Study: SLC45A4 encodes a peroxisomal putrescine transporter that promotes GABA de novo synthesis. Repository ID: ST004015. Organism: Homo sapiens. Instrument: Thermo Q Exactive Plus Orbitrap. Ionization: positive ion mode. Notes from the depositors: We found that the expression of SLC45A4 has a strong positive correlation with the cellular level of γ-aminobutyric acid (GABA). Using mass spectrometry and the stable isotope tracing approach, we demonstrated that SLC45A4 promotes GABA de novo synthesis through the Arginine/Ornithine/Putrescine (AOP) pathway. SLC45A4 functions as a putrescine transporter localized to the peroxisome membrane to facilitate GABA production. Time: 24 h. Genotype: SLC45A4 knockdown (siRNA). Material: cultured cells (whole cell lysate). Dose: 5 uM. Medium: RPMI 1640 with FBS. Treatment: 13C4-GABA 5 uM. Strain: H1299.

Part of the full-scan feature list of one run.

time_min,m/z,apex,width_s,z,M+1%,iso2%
8.24,224.979,4.7e4,32,-,-,-
8.24,247.004,3.5e4,36,-,-,-
8.28,280.092,1.2e5,7,-,-,-
8.28,180.109,3.8e4,51,-,-,-
8.29,356.078,2.1e5,7,-,-,-
8.29,133.086,5.0e4,63,-,-,-
8.32,514.067,4.4e4,8,-,-,-
8.33,260.114,5.3e4,7,-,-,-
8.34,370.023,5.4e4,26,-,-,-
8.34,220.081,3.4e4,3,-,-,-
8.35,225.029,6.5e4,47,-,-,-
8.37,117.066,3.4e4,42,-,-,-
8.38,296.957,5.7e4,40,-,-,-
8.40,122.547,4.6e4,72,-,-,-
8.41,178.123,5.1e4,123,-,-,-
8.41,98.072,3.4e4,107,-,-,-
8.41,212.149,1.9e5,704,-,-,-
8.41,171.959,3.7e4,35,-,-,-
8.43,196.126,7.2e4,707,-,-,-
8.44,413.969,5.4e4,28,-,-,-
8.44,322.990,4.5e4,38,-,-,-
8.44,456.983,3.5e4,26,-,-,-
8.45,480.979,5.3e4,17,-,-,-
8.45,344.227,3.5e4,58,-,-,-
8.46,449.337,6.6e4,105,-,-,-
8.46,337.983,5.3e4,43,-,-,-
8.46,372.942,4.1e4,28,-,-,-
8.46,254.996,1.4e5,42,-,-,-
8.46,237.978,3.5e4,47,-,-,-
8.47,197.992,5.0e4,36,-,-,-
8.47,197.008,4.2e4,47,-,-,-
8.47,397.992,3.9e4,28,-,-,-
8.49,342.976,1.8e5,31,-,-,-
8.49,496.956,1.7e5,30,-,-,-
8.49,239.019,1.4e5,39,-,-,-
8.49,440.002,8.4e4,27,-,-,-
8.49,459.938,5.2e4,24,-,-,-
8.49,339.971,4.0e4,38,-,-,-
8.50,379.994,2.0e5,40,-,-,-
8.50,364.016,4.9e4,43,-,-,-
